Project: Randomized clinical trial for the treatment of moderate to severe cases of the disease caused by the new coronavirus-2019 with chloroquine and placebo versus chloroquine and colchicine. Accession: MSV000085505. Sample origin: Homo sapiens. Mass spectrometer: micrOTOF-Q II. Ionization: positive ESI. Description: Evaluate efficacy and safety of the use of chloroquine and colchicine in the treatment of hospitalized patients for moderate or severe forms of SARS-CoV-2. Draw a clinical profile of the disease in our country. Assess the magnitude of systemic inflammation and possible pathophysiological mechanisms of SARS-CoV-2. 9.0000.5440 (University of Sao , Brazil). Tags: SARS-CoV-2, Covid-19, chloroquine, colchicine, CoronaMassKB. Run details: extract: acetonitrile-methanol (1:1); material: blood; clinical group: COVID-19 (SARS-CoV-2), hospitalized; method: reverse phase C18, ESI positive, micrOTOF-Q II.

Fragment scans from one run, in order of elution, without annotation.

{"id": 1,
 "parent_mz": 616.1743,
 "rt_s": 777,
 "mz": [483.120, 484.130, 485.127, 486.124, 496.143, 497.146, 498.147, 499.145, 500.146, 501.131, 502.127, 525.131, 528.134, 555.175, 556.133, 557.161, 558.162, 559.177, 560.155, 561.148, 614.177, 616.173],
 "rel": [3, 3, 1, 1, 2, 6, 51, 17, 3, 10, 2, 1, 1, 2, 1, 34, 12, 2, 5, 1, 5, 100]}

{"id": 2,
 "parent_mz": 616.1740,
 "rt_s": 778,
 "mz": [483.130, 484.132, 485.131, 496.146, 497.140, 498.147, 498.550, 499.149, 500.156, 501.133, 502.142, 539.144, 544.133, 555.168, 556.159, 557.160, 558.161, 559.173, 560.143, 561.151, 614.181, 616.174],
 "rel": [2, 2, 1, 2, 5, 52, 1, 20, 4, 9, 1, 1, 1, 2, 1, 28, 19, 3, 3, 1, 6, 100]}

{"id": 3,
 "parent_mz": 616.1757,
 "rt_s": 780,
 "mz": [468.109, 471.116, 472.092, 483.125, 484.107, 496.140, 497.145, 498.147, 499.148, 500.151, 501.138, 502.153, 542.137, 555.151, 556.141, 557.163, 558.163, 558.332, 559.160, 560.155, 614.173, 616.174],
 "rel": [1, 1, 1, 3, 1, 4, 6, 59, 24, 2, 9, 3, 1, 2, 2, 31, 14, 2, 7, 10, 7, 100]}

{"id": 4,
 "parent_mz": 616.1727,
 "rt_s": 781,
 "mz": [469.108, 482.125, 483.124, 484.124, 496.157, 497.144, 497.715, 498.146, 499.147, 500.157, 501.132, 502.118, 526.890, 527.129, 555.174, 556.158, 557.159, 558.167, 559.174, 560.140, 614.171, 616.174],
 "rel": [1, 1, 2, 3, 2, 5, 1, 49, 25, 4, 13, 2, 1, 1, 1, 2, 32, 11, 3, 5, 9, 100]}

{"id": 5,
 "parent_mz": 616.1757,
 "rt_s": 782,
 "mz": [318.928, 469.101, 482.128, 483.134, 484.133, 485.132, 495.155, 496.164, 497.159, 498.147, 499.148, 500.147, 501.133, 502.138, 543.125, 557.159, 558.165, 559.158, 560.145, 561.129, 614.178, 616.175],
 "rel": [1, 2, 1, 4, 3, 3, 2, 2, 5, 46, 21, 3, 16, 4, 1, 29, 13, 5, 10, 1, 5, 100]}

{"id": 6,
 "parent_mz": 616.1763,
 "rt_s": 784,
 "mz": [441.925, 468.113, 472.089, 483.138, 484.117, 496.140, 497.131, 498.148, 499.151, 500.136, 501.137, 502.123, 515.158, 516.143, 555.163, 557.167, 558.167, 559.171, 560.146, 561.165, 614.178, 616.169],
 "rel": [2, 2, 2, 3, 2, 3, 8, 61, 17, 5, 18, 6, 4, 2, 4, 34, 12, 2, 11, 2, 6, 100]}

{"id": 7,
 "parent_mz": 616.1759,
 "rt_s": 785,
 "mz": [268.301, 303.902, 312.025, 483.106, 485.143, 486.109, 497.134, 497.876, 498.146, 499.156, 500.133, 501.133, 502.189, 513.853, 515.139, 557.164, 558.188, 559.158, 560.144, 567.277, 614.182, 616.176],
 "rel": [2, 2, 2, 4, 4, 2, 8, 2, 41, 26, 4, 24, 3, 2, 2, 35, 5, 3, 13, 2, 4, 100]}

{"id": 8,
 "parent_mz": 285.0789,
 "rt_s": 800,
 "mz": [57.898, 98.991, 104.048, 105.083, 106.029, 117.057, 118.071, 119.049, 125.021, 131.061, 133.089, 143.052, 154.038, 162.999, 206.073, 257.088, 285.078],
 "rel": [3, 3, 4, 3, 2, 5, 5, 5, 3, 4, 3, 1, 5, 2, 3, 4, 100]}

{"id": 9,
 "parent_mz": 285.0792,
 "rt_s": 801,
 "mz": [91.959, 92.936, 116.044, 117.055, 124.003, 125.014, 143.061, 165.078, 230.079, 241.048, 256.086, 257.087, 282.690, 285.076],
 "rel": [2, 2, 2, 2, 2, 2, 1, 2, 3, 3, 2, 6, 1, 100]}

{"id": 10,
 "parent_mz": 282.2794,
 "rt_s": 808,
 "mz": [76.475, 76.612, 240.040, 270.357],
 "rel": [13, 69, 100, 33]}

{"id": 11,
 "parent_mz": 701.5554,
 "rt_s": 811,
 "mz": [104.101, 125.002, 184.100, 245.999, 316.082, 337.255, 386.163, 427.128, 429.068, 473.062, 488.222, 524.769, 536.209, 547.802, 565.829, 565.956, 569.541, 596.131, 612.955, 614.260, 621.086, 701.564],
 "rel": [14, 35, 26, 14, 15, 14, 19, 15, 15, 19, 15, 15, 16, 15, 16, 18, 18, 15, 15, 23, 15, 100]}

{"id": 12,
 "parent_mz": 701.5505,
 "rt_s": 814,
 "mz": [104.100, 105.106, 220.032, 267.861, 329.262, 330.019, 405.932, 407.002, 407.983, 471.474, 478.077, 480.467, 511.116, 525.929, 543.034, 563.541, 621.727, 644.741, 648.989, 670.095, 683.544, 701.553],
 "rel": [23, 13, 11, 12, 11, 11, 11, 11, 11, 12, 12, 18, 11, 15, 12, 11, 11, 11, 12, 11, 17, 100]}

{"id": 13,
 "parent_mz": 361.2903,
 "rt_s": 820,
 "mz": [258.033, 287.209, 299.199, 300.020, 300.717, 302.015, 319.825, 346.012, 357.907],
 "rel": [35, 37, 36, 17, 17, 100, 28, 70, 40]}

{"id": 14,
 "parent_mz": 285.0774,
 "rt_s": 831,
 "mz": [89.035, 91.049, 92.042, 98.979, 103.045, 109.095, 116.045, 117.055, 117.977, 118.056, 125.016, 129.033, 139.004, 143.054, 193.774, 256.075, 256.761, 257.013, 268.922, 285.080],
 "rel": [2, 1, 3, 1, 3, 3, 3, 7, 4, 4, 5, 3, 4, 3, 3, 3, 2, 1, 1, 100]}

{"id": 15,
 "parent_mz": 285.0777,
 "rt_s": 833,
 "mz": [99.077, 116.137, 118.059, 125.004, 128.022, 129.025, 138.990, 257.079, 259.918, 263.730, 285.077],
 "rel": [1, 1, 10, 3, 2, 2, 3, 1, 1, 1, 100]}

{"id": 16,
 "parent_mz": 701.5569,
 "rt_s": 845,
 "mz": [98.976, 104.106, 125.011, 184.082, 185.082, 296.835, 306.893, 363.039, 374.987, 378.881, 431.798, 459.829, 472.835, 570.868, 585.808, 594.779, 613.859, 631.150, 636.248, 651.864, 666.765, 701.552],
 "rel": [6, 14, 6, 7, 6, 6, 6, 6, 8, 6, 7, 5, 6, 6, 5, 7, 5, 5, 9, 6, 6, 100]}

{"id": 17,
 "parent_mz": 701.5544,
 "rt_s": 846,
 "mz": [98.983, 124.996, 184.066, 263.256, 316.100, 337.275, 351.871, 382.124, 452.913, 462.136, 553.115, 568.239, 569.711, 599.139, 601.496, 611.985, 639.808, 640.723, 653.760, 684.865, 696.595, 701.557],
 "rel": [5, 15, 8, 5, 6, 4, 5, 5, 6, 6, 7, 5, 6, 5, 4, 5, 5, 9, 6, 4, 4, 100]}

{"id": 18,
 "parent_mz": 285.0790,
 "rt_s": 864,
 "mz": [92.061, 102.026, 114.053, 115.011, 115.975, 118.058, 119.074, 124.004, 137.950, 138.996, 143.060, 203.072, 234.019, 256.060, 257.104, 258.089, 259.084, 262.169, 285.079],
 "rel": [3, 5, 3, 3, 1, 4, 4, 3, 2, 3, 4, 4, 3, 3, 2, 2, 5, 4, 100]}

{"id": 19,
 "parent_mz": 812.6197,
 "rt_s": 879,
 "mz": [104.108, 120.076, 124.994, 320.913, 326.226, 336.393, 365.994, 374.015, 383.950, 435.278, 463.838, 465.060, 506.356, 520.323, 570.908, 626.792, 627.513, 635.356, 699.271, 700.207, 726.916, 812.631],
 "rel": [84, 66, 69, 54, 64, 71, 59, 82, 66, 59, 74, 71, 56, 90, 71, 79, 98, 67, 52, 56, 62, 100]}

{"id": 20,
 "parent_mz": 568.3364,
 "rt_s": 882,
 "mz": [89.055, 104.107, 105.105, 106.077, 125.001, 308.853, 327.120, 333.373, 356.229, 370.200, 374.743, 375.068, 385.261, 385.783, 423.073, 424.144, 507.255, 508.249, 550.317, 551.049, 551.313, 566.312],
 "rel": [11, 100, 21, 13, 38, 9, 12, 10, 9, 12, 9, 16, 25, 9, 10, 13, 47, 15, 38, 11, 10, 38]}

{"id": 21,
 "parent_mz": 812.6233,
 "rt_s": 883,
 "mz": [93.041, 104.110, 129.108, 313.211, 334.171, 349.175, 366.900, 368.068, 373.166, 410.003, 412.189, 426.851, 437.898, 464.168, 465.876, 492.296, 493.927, 520.316, 538.301, 583.170, 701.156, 778.193],
 "rel": [86, 95, 63, 72, 100, 72, 60, 60, 72, 91, 75, 74, 79, 74, 63, 60, 72, 72, 81, 72, 65, 75]}

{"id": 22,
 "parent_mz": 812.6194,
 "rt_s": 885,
 "mz": [104.129, 129.100, 271.325, 314.983, 323.033, 329.128, 374.193, 435.059, 469.202, 470.875, 501.887, 544.368, 559.403, 587.106, 628.533, 639.112, 691.789, 702.706, 717.433, 732.457, 740.253, 795.155],
 "rel": [58, 52, 41, 44, 33, 100, 52, 44, 41, 47, 58, 56, 62, 62, 70, 64, 68, 55, 36, 44, 45, 42]}

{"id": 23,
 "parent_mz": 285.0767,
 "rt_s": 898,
 "mz": [91.041, 104.050, 108.082, 113.105, 117.065, 118.062, 119.067, 130.024, 133.098, 139.013, 153.061, 154.023, 194.090, 199.196, 245.795, 257.074, 258.084, 259.133, 279.883, 283.147, 285.078],
 "rel": [6, 5, 5, 2, 4, 4, 4, 3, 3, 4, 3, 4, 3, 2, 2, 3, 5, 3, 2, 3, 100]}

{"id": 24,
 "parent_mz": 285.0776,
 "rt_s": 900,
 "mz": [90.960, 95.052, 99.005, 104.041, 116.081, 118.070, 119.907, 125.014, 138.021, 255.071, 257.070, 257.183, 269.044, 285.078],
 "rel": [1, 1, 3, 6, 3, 3, 2, 4, 4, 5, 5, 3, 2, 100]}

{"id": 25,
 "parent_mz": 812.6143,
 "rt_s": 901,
 "mz": [92.055, 129.095, 184.078, 304.056, 306.979, 323.101, 378.186, 413.836, 423.189, 425.738, 435.226, 585.779, 603.503, 641.923, 648.259, 676.692, 700.337, 751.828, 752.505, 780.094, 781.942, 812.603],
 "rel": [34, 34, 30, 30, 30, 23, 25, 30, 21, 27, 23, 21, 41, 39, 32, 28, 35, 25, 23, 24, 36, 100]}

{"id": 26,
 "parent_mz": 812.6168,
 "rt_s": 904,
 "mz": [102.049, 193.113, 266.011, 308.014, 356.199, 376.920, 383.006, 436.205, 444.656, 444.891, 456.432, 476.790, 537.880, 559.335, 603.566, 639.781, 656.364, 668.958, 683.286, 728.396, 795.670, 812.618],
 "rel": [36, 39, 67, 44, 45, 47, 40, 46, 38, 47, 56, 42, 38, 46, 64, 39, 35, 54, 47, 36, 46, 100]}

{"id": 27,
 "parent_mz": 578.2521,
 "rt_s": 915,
 "mz": [102.108, 104.105, 263.989, 322.010, 323.028, 340.005, 370.843, 388.267, 411.205, 437.872, 457.830, 459.011, 481.020, 506.209, 516.871, 523.234, 525.261, 529.911, 549.903, 553.909, 562.204, 576.366],
 "rel": [37, 64, 38, 100, 33, 33, 35, 36, 34, 38, 38, 42, 35, 37, 37, 45, 51, 36, 48, 33, 42, 35]}

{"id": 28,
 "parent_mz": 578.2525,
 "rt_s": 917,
 "mz": [104.110, 105.104, 277.993, 279.106, 282.002, 298.237, 322.020, 324.001, 326.036, 333.854, 336.922, 341.026, 346.013, 347.186, 351.061, 441.872, 469.328, 499.825, 500.304, 560.242, 562.243, 578.256],
 "rel": [15, 39, 15, 16, 16, 24, 100, 22, 19, 17, 16, 16, 24, 16, 15, 16, 18, 19, 16, 20, 29, 26]}

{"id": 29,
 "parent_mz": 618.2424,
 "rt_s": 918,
 "mz": [104.104, 158.971, 205.175, 270.076, 294.042, 295.004, 305.968, 313.268, 352.969, 360.826, 396.927, 459.228, 460.285, 478.313, 479.353, 497.347, 518.320, 580.796, 581.271, 595.237, 603.186, 618.240],
 "rel": [16, 4, 4, 5, 4, 4, 4, 4, 4, 4, 4, 5, 4, 8, 4, 5, 6, 4, 4, 5, 4, 100]}

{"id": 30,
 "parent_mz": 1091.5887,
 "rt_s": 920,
 "mz": [104.104, 313.276, 342.332, 452.342, 459.259, 462.032, 478.325, 479.348, 496.337, 497.336, 498.337, 499.348, 518.317, 555.254, 634.218, 786.619, 991.647, 992.664, 1055.574, 1056.557, 1057.881, 1091.586],
 "rel": [36, 4, 2, 2, 3, 2, 15, 2, 100, 31, 7, 2, 11, 2, 2, 2, 2, 3, 4, 2, 2, 23]}

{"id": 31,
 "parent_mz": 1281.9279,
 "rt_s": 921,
 "mz": [104.107, 185.074, 478.322, 479.334, 496.337, 497.333, 498.351, 499.354, 510.352, 518.315, 519.311, 524.368, 534.282, 567.526, 603.519, 657.356, 684.371, 786.591, 787.592, 788.602, 808.591, 1265.116],
 "rel": [17, 3, 5, 3, 100, 28, 5, 3, 3, 15, 4, 3, 3, 3, 3, 3, 3, 56, 24, 8, 3, 5]}

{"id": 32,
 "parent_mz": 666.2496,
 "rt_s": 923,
 "mz": [104.099, 105.103, 125.022, 266.020, 282.010, 288.992, 350.196, 478.329, 494.214, 518.307, 550.255, 552.258, 552.450, 553.261, 554.250, 555.257, 570.270, 572.268, 593.271, 611.219, 657.473, 666.244],
 "rel": [27, 14, 12, 14, 29, 14, 13, 40, 25, 22, 53, 100, 13, 44, 48, 24, 26, 15, 22, 18, 15, 53]}

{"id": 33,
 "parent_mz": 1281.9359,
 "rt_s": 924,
 "mz": [104.102, 105.120, 120.097, 267.154, 292.091, 478.339, 496.336, 497.351, 498.343, 518.319, 582.299, 618.243, 627.367, 679.394, 701.555, 786.596, 787.605, 788.609, 824.523, 908.475, 1166.227, 1177.339],
 "rel": [26, 6, 5, 6, 5, 11, 100, 22, 6, 14, 6, 7, 5, 8, 8, 47, 35, 9, 6, 7, 5, 8]}

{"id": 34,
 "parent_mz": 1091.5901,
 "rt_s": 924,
 "mz": [94.059, 104.109, 379.128, 407.205, 428.291, 447.762, 475.227, 478.266, 496.338, 497.338, 502.518, 506.371, 518.311, 519.304, 583.065, 583.888, 704.294, 723.562, 786.616, 808.570, 1082.122, 1091.580],
 "rel": [8, 30, 7, 7, 7, 9, 9, 8, 100, 34, 8, 8, 12, 9, 7, 8, 7, 7, 8, 7, 8, 16]}

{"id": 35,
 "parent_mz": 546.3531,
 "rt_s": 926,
 "mz": [104.106, 124.992, 156.989, 255.207, 257.970, 383.918, 385.071, 390.037, 390.800, 412.710, 415.732, 432.303, 433.313, 455.934, 474.869, 509.335, 510.284, 511.324, 528.319, 528.907, 530.361, 546.353],
 "rel": [26, 8, 7, 5, 5, 4, 5, 4, 4, 4, 4, 9, 4, 4, 4, 4, 4, 5, 7, 6, 4, 100]}

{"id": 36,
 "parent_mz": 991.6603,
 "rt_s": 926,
 "mz": [102.048, 104.106, 152.142, 184.072, 288.143, 325.184, 377.190, 391.882, 478.325, 478.482, 483.916, 496.340, 497.340, 531.836, 539.264, 564.074, 591.672, 714.432, 912.120, 941.315, 942.470, 978.302],
 "rel": [19, 54, 23, 23, 19, 18, 16, 16, 17, 17, 16, 100, 24, 21, 17, 17, 18, 19, 16, 16, 16, 17]}

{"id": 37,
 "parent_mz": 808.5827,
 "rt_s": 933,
 "mz": [105.074, 133.079, 313.080, 336.205, 339.160, 344.982, 442.042, 480.237, 482.055, 606.532, 621.868, 625.471, 626.506, 651.011, 672.980, 679.489, 712.371, 749.502, 751.542, 758.700, 775.076, 808.579],
 "rel": [19, 20, 20, 20, 24, 16, 16, 15, 19, 16, 22, 15, 21, 23, 16, 20, 23, 29, 29, 23, 16, 100]}

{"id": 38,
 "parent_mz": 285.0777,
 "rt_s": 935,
 "mz": [104.038, 105.031, 111.057, 114.039, 116.980, 117.060, 118.065, 119.062, 125.006, 135.056, 140.027, 164.807, 198.084, 257.094, 268.307, 285.075],
 "rel": [4, 3, 1, 3, 3, 2, 3, 3, 1, 2, 2, 1, 1, 3, 2, 100]}

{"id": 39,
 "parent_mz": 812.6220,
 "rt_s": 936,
 "mz": [106.119, 120.107, 124.996, 130.057, 184.078, 185.078, 271.150, 438.795, 461.118, 481.090, 492.540, 496.332, 502.346, 605.274, 628.527, 634.749, 640.774, 655.153, 683.947, 732.804, 791.435, 808.571],
 "rel": [50, 72, 96, 84, 64, 100, 60, 74, 56, 98, 60, 72, 56, 56, 52, 48, 70, 86, 70, 60, 50, 74]}

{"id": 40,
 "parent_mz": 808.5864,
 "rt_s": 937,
 "mz": [96.084, 129.092, 184.068, 312.903, 341.271, 379.716, 424.120, 424.974, 427.845, 432.123, 549.794, 599.898, 605.547, 625.526, 626.478, 627.517, 681.162, 749.830, 751.521, 752.038, 756.770, 808.578],
 "rel": [35, 24, 38, 39, 25, 23, 21, 24, 22, 26, 26, 28, 23, 71, 29, 42, 25, 23, 28, 33, 36, 100]}

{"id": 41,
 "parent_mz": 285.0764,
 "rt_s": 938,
 "mz": [89.122, 91.047, 104.057, 114.001, 116.045, 117.055, 117.948, 118.058, 141.031, 163.045, 165.061, 224.989, 257.077, 285.074],
 "rel": [1, 3, 2, 1, 9, 4, 1, 8, 4, 3, 2, 2, 5, 100]}

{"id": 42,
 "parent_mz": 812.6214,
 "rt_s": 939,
 "mz": [104.100, 124.992, 184.075, 282.117, 301.129, 395.271, 437.805, 439.695, 460.279, 502.260, 506.424, 525.359, 556.825, 578.767, 621.037, 683.876, 711.760, 737.703, 739.556, 757.511, 808.528, 809.193],
 "rel": [67, 87, 72, 67, 61, 70, 82, 39, 52, 44, 69, 96, 46, 43, 87, 100, 61, 65, 57, 52, 41, 46]}

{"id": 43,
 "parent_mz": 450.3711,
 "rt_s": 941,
 "mz": [59.002, 113.957, 145.132, 269.148, 281.757, 318.027, 320.395, 331.801, 335.175, 337.073, 339.122, 339.220, 348.806, 388.116, 399.162, 403.816, 407.915, 409.182, 412.305, 435.298, 443.194, 448.305],
 "rel": [69, 82, 100, 88, 51, 67, 65, 39, 71, 24, 100, 82, 37, 57, 100, 94, 63, 45, 35, 27, 65, 59]}

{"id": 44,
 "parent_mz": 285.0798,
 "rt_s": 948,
 "mz": [93.010, 116.064, 117.051, 119.063, 125.010, 128.981, 143.072, 156.032, 164.997, 166.035, 193.084, 241.033, 250.096, 255.091, 256.925, 257.080, 258.134, 268.088],
 "rel": [6, 23, 32, 46, 35, 46, 31, 40, 11, 48, 32, 23, 32, 30, 16, 100, 22, 45]}

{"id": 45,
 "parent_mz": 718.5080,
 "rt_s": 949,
 "mz": [184.075, 297.232, 342.198, 357.177, 430.468, 441.105, 507.802, 517.784, 544.359, 558.678, 564.867, 577.932, 586.818, 598.269, 604.097, 616.148, 624.847, 636.358, 640.771, 667.239, 683.710, 716.514],
 "rel": [100, 71, 89, 78, 89, 89, 78, 82, 80, 91, 80, 89, 80, 71, 76, 78, 80, 87, 91, 84, 76, 82]}

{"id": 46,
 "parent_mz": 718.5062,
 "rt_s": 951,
 "mz": [102.104, 125.001, 277.983, 281.024, 293.830, 315.188, 327.842, 397.794, 400.729, 405.274, 450.258, 508.279, 522.350, 581.260, 591.731, 614.148, 627.697, 662.922, 665.953, 715.110, 715.469, 718.500],
 "rel": [7, 6, 6, 6, 6, 6, 6, 5, 8, 5, 5, 7, 6, 5, 5, 5, 5, 6, 5, 5, 5, 100]}

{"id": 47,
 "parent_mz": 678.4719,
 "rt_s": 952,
 "mz": [104.110, 124.996, 184.060, 301.128, 325.791, 330.034, 356.895, 368.927, 393.308, 398.961, 411.941, 415.885, 435.789, 451.260, 464.350, 544.365, 601.931, 606.720, 608.776, 617.296, 620.286, 678.472],
 "rel": [6, 14, 6, 8, 7, 6, 10, 6, 8, 6, 6, 6, 8, 6, 8, 8, 6, 6, 6, 7, 6, 100]}

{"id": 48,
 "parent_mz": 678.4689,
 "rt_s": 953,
 "mz": [184.097, 288.991, 326.199, 348.978, 354.201, 354.799, 394.875, 396.140, 404.251, 486.187, 502.325, 515.791, 529.759, 532.712, 535.180, 539.859, 544.326, 588.919, 616.181, 629.224, 662.214, 678.467],
 "rel": [4, 4, 4, 4, 5, 4, 4, 8, 7, 6, 6, 4, 5, 4, 4, 4, 10, 5, 4, 5, 4, 100]}

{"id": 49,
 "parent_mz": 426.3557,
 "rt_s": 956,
 "mz": [95.084, 124.997, 248.897, 265.232, 269.177, 285.988, 297.213, 301.817, 311.218, 356.150, 362.908, 365.208, 366.183, 367.274, 368.271, 378.000, 397.000, 421.890, 422.270, 424.480, 424.741, 426.355],
 "rel": [2, 2, 1, 2, 1, 1, 2, 2, 1, 1, 1, 1, 1, 10, 3, 1, 1, 1, 1, 1, 1, 100]}

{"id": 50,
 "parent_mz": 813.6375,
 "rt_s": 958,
 "mz": [86.090, 98.984, 102.056, 184.136, 265.027, 325.166, 339.310, 363.977, 389.765, 439.208, 500.479, 504.355, 506.370, 506.456, 568.263, 615.834, 672.891, 700.443, 732.628, 736.191, 781.237, 796.727],
 "rel": [53, 69, 40, 55, 51, 58, 51, 100, 54, 47, 38, 50, 41, 50, 41, 33, 54, 33, 37, 49, 49, 33]}

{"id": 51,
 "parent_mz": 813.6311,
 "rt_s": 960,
 "mz": [145.155, 158.024, 253.166, 264.260, 316.238, 320.347, 328.217, 333.966, 341.953, 344.139, 346.015, 362.138, 523.157, 554.662, 698.328, 723.568, 762.356, 763.958, 765.418, 774.730, 795.895, 800.880],
 "rel": [47, 64, 73, 69, 85, 56, 69, 84, 69, 93, 96, 100, 89, 49, 55, 55, 51, 62, 55, 84, 62, 73]}

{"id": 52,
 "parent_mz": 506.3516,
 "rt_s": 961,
 "mz": [97.061, 105.072, 273.879, 283.958, 297.116, 306.283, 319.038, 326.048, 338.995, 349.964, 352.070, 354.192, 356.277, 365.307, 397.150, 398.098, 400.886, 415.891, 451.939, 454.169, 456.882, 462.896],
 "rel": [32, 32, 29, 18, 38, 21, 24, 35, 37, 32, 26, 31, 28, 100, 20, 20, 38, 36, 24, 24, 33, 32]}

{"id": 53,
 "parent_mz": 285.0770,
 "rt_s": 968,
 "mz": [98.896, 98.980, 100.991, 113.012, 114.010, 115.056, 116.022, 116.978, 117.057, 118.056, 118.935, 125.009, 142.061, 166.028, 180.081, 234.229, 255.096, 256.021, 259.087, 285.077],
 "rel": [1, 1, 2, 3, 3, 1, 1, 2, 2, 3, 2, 2, 2, 3, 2, 2, 1, 2, 4, 100]}

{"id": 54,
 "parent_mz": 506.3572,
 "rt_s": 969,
 "mz": [98.982, 110.073, 244.760, 281.224, 307.004, 341.945, 346.869, 349.820, 350.035, 365.283, 365.824, 379.145, 379.216, 380.066, 385.966, 394.190, 408.892, 418.824, 432.960, 441.846, 467.834, 489.342],
 "rel": [40, 28, 27, 43, 39, 39, 47, 32, 43, 100, 29, 30, 33, 39, 34, 29, 41, 34, 31, 33, 38, 29]}

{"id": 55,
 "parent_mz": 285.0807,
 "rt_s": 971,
 "mz": [98.998, 111.108, 114.007, 116.049, 119.066, 123.022, 125.014, 132.058, 141.016, 255.067, 257.089, 258.078, 259.083, 285.077],
 "rel": [2, 2, 3, 4, 3, 3, 3, 2, 1, 3, 4, 2, 4, 100]}

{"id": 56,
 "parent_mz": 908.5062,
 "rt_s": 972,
 "mz": [120.075, 282.054, 305.976, 375.940, 377.244, 399.265, 496.330, 505.775, 603.530, 613.458, 614.724, 625.571, 775.818, 784.804, 798.500, 806.518, 815.710, 858.934, 894.319, 894.934],
 "rel": [32, 29, 100, 36, 34, 40, 15, 12, 31, 29, 9, 20, 18, 14, 28, 44, 25, 4, 7, 34]}

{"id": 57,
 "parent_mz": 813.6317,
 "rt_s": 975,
 "mz": [124.993, 161.875, 257.998, 267.002, 303.095, 416.040, 419.880, 443.224, 467.197, 480.206, 507.375, 518.474, 533.309, 603.541, 670.991, 714.667, 738.662, 786.587, 798.682, 799.596, 802.562, 808.545],
 "rel": [92, 56, 58, 71, 63, 77, 98, 81, 56, 62, 73, 79, 67, 92, 100, 71, 87, 94, 67, 67, 67, 60]}

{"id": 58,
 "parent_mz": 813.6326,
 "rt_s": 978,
 "mz": [130.063, 184.073, 263.101, 280.141, 363.257, 452.189, 487.306, 502.335, 504.334, 506.466, 507.231, 524.234, 540.042, 598.253, 603.510, 671.022, 704.222, 720.762, 721.908, 732.883, 756.541, 813.639],
 "rel": [31, 70, 30, 22, 35, 35, 28, 65, 32, 33, 30, 35, 30, 26, 53, 30, 23, 25, 25, 22, 23, 100]}

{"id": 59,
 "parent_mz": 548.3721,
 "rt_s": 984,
 "mz": [91.046, 95.078, 146.021, 159.111, 283.808, 306.259, 322.248, 337.211, 355.963, 371.856, 373.745, 391.905, 411.220, 411.856, 414.306, 415.305, 436.923, 454.302, 487.282, 502.316, 516.895, 544.118],
 "rel": [15, 18, 21, 20, 15, 18, 20, 13, 14, 14, 13, 17, 13, 16, 100, 54, 18, 20, 14, 20, 14, 17]}

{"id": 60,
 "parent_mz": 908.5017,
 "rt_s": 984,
 "mz": [122.029, 305.975, 359.185, 360.972, 454.294, 455.155, 510.816, 512.185, 593.746, 629.834, 631.673, 679.760, 718.126, 720.342, 739.709, 750.427, 756.355, 782.616, 796.112, 821.022, 876.806, 899.050],
 "rel": [80, 57, 39, 51, 100, 59, 49, 49, 47, 90, 63, 51, 41, 65, 75, 45, 47, 49, 41, 96, 43, 59]}

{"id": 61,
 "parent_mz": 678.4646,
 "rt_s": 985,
 "mz": [104.098, 124.994, 158.954, 184.076, 304.061, 346.008, 366.320, 369.285, 387.839, 407.184, 450.795, 492.142, 495.797, 499.151, 577.779, 598.790, 599.853, 607.587, 675.448, 676.425, 676.695, 678.468],
 "rel": [4, 6, 3, 4, 3, 4, 3, 4, 3, 3, 3, 3, 4, 3, 4, 3, 4, 3, 5, 3, 4, 100]}

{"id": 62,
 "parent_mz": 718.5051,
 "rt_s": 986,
 "mz": [125.006, 304.076, 316.159, 327.013, 345.994, 391.026, 395.218, 463.118, 464.290, 474.046, 520.988, 539.780, 585.631, 627.284, 637.315, 671.203, 679.766, 698.470, 710.258, 715.487, 716.459, 718.500],
 "rel": [3, 3, 3, 4, 5, 3, 5, 5, 3, 3, 3, 3, 4, 5, 3, 3, 3, 3, 3, 3, 8, 100]}

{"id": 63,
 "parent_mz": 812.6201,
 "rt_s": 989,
 "mz": [186.087, 323.922, 338.755, 492.798, 492.936, 494.288, 502.332, 508.585, 522.271, 557.394, 592.141, 598.172, 603.540, 628.510, 629.539, 645.252, 735.398, 736.692, 801.892, 808.563, 810.369, 812.626],
 "rel": [17, 20, 18, 19, 17, 16, 18, 22, 19, 16, 21, 15, 18, 15, 19, 23, 17, 19, 23, 18, 22, 100]}
